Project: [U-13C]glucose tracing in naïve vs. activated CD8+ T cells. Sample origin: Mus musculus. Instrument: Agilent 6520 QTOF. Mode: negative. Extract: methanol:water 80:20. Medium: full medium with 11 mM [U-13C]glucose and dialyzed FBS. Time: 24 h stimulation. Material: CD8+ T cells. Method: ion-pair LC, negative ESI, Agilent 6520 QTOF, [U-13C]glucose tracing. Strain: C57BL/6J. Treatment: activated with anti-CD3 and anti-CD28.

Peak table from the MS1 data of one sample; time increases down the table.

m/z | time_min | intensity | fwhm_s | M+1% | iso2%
315.007 | 2.57 | 1.2e3 | 5 | - | -
114.998 | 2.57 | 3.6e3 | 5 | - | -
327.002 | 2.57 | 1.6e3 | 12 | - | -
268.999 | 2.58 | 2.0e3 | 17 | - | -
307.004 | 2.58 | 1.9e3 | 20 | - | -
289.008 | 2.58 | 1.5e3 | 14 | - | -
451.019 | 2.58 | 1.3e3 | 14 | - | -
259.004 | 2.58 | 2.6e3 | 32 | - | -
262.999 | 2.58 | 1.3e3 | 8 | - | -
236.993 | 2.58 | 1.2e3 | 2 | - | -
359.004 | 2.59 | 1.7e3 | 15 | - | -
251.002 | 2.59 | 1.6e3 | 17 | - | -
377.004 | 2.59 | 1.6e3 | 8 | - | -
329.002 | 2.59 | 1.5e3 | 18 | - | -
194.995 | 2.59 | 2.3e3 | 17 | - | -
273.015 | 2.59 | 1.9e3 | 16 | - | -
395.006 | 2.59 | 1.5e3 | 4 | - | -
473.014 | 2.59 | 1.4e3 | 8 | - | -
371.009 | 2.59 | 1.4e3 | 12 | - | -
457.013 | 2.59 | 1.2e3 | 7 | - | -
311.005 | 2.59 | 1.2e3 | 15 | - | -
405.013 | 2.60 | 1.8e3 | 22 | - | -
357.007 | 2.60 | 1.7e3 | 27 | - | -
305.012 | 2.60 | 1.5e3 | 9 | - | -
439.013 | 2.60 | 1.3e3 | 3 | - | -
441.013 | 2.60 | 1.2e3 | 6 | - | -
326.999 | 2.60 | 1.6e3 | 3 | - | -
114.998 | 2.60 | 3.9e3 | 12 | - | -
303.007 | 2.60 | 1.2e3 | 6 | - | -
387.012 | 2.61 | 1.4e3 | 4 | - | -
246.999 | 2.61 | 1.4e3 | 17 | - | -
274.996 | 2.61 | 1.2e3 | 3 | - | -
218.993 | 2.61 | 1.8e3 | 6 | - | -
397.010 | 2.61 | 1.5e3 | 17 | - | -
257.003 | 2.61 | 1.3e3 | 1 | - | -
313.004 | 2.61 | 1.3e3 | 1 | - | -
415.014 | 2.61 | 1.3e3 | 9 | - | -
467.017 | 2.61 | 1.2e3 | 19 | - | -
419.014 | 2.62 | 1.6e3 | 13 | - | -
333.009 | 2.62 | 1.4e3 | 5 | - | -
303.003 | 2.62 | 1.2e3 | 8 | - | -
339.007 | 2.62 | 1.9e3 | 10 | - | -
363.007 | 2.62 | 1.5e3 | 6 | - | -
399.013 | 2.62 | 1.4e3 | 11 | - | -
150.999 | 2.62 | 1.3e3 | 29 | - | -
319.003 | 2.62 | 1.8e3 | 3 | - | -
453.013 | 2.62 | 1.4e3 | 4 | - | -
305.008 | 2.63 | 1.7e3 | 6 | - | -
287.003 | 2.63 | 1.5e3 | 4 | - | -
389.003 | 2.63 | 1.4e3 | 2 | - | -
293.000 | 2.63 | 1.4e3 | 18 | - | -
401.014 | 2.63 | 1.5e3 | 3 | - | -
409.009 | 2.63 | 1.2e3 | 2 | - | -
321.008 | 2.63 | 1.2e3 | 2 | - | -
487.014 | 2.63 | 1.2e3 | 3 | - | -
103.027 | 2.63 | 1.2e3 | 2 | - | -
267.004 | 2.63 | 1.2e3 | 8 | - | -
373.009 | 2.64 | 2.3e3 | 63 | - | -
321.009 | 2.64 | 1.7e3 | 13 | - | -
379.002 | 2.64 | 1.7e3 | 15 | - | -
236.994 | 2.64 | 1.2e3 | 2 | - | -
407.011 | 2.64 | 1.4e3 | 25 | - | -
317.006 | 2.64 | 1.2e3 | 2 | - | -
280.998 | 2.65 | 2.1e3 | 17 | - | -
307.000 | 2.65 | 1.6e3 | 2 | - | -
387.017 | 2.65 | 1.4e3 | 2 | - | -
481.006 | 2.65 | 1.2e3 | 6 | - | -
447.017 | 2.65 | 1.2e3 | 13 | - | -
337.013 | 2.66 | 1.7e3 | 2 | - | -
273.012 | 2.66 | 1.5e3 | 2 | - | -
381.007 | 2.66 | 1.4e3 | 17 | - | -
335.002 | 2.66 | 1.2e3 | 3 | - | -
180.989 | 2.66 | 1.8e3 | 12 | - | -
399.007 | 2.66 | 1.4e3 | 2 | - | -
407.002 | 2.66 | 1.2e3 | 2 | - | -
264.998 | 2.66 | 1.7e3 | 10 | - | -
421.015 | 2.66 | 1.5e3 | 19 | - | -
387.014 | 2.66 | 1.4e3 | 4 | - | -
223.009 | 2.66 | 1.2e3 | 3 | - | -
301.007 | 2.67 | 1.6e3 | 4 | - | -
393.007 | 2.67 | 1.6e3 | 16 | - | -
417.015 | 2.67 | 1.4e3 | 28 | - | -
389.009 | 2.67 | 1.4e3 | 7 | - | -
369.013 | 2.67 | 1.5e3 | 5 | - | -
435.014 | 2.67 | 1.5e3 | 11 | - | -
385.009 | 2.67 | 1.5e3 | 4 | - | -
501.017 | 2.67 | 1.2e3 | 5 | - | -
241.008 | 2.68 | 2.3e3 | 45 | - | -
377.008 | 2.68 | 1.2e3 | 6 | - | -
487.020 | 2.68 | 1.2e3 | 4 | - | -
225.001 | 2.68 | 1.2e3 | 9 | - | -
230.997 | 2.68 | 1.6e3 | 18 | - | -
439.015 | 2.68 | 1.5e3 | 10 | - | -
307.004 | 2.69 | 1.9e3 | 11 | - | -
236.996 | 2.69 | 1.2e3 | 4 | - | -
359.003 | 2.69 | 1.9e3 | 4 | - | -
333.008 | 2.69 | 1.4e3 | 3 | - | -
287.004 | 2.69 | 1.3e3 | 2 | - | -
330.996 | 2.69 | 1.3e3 | 2 | - | -
315.006 | 2.69 | 1.2e3 | 4 | - | -
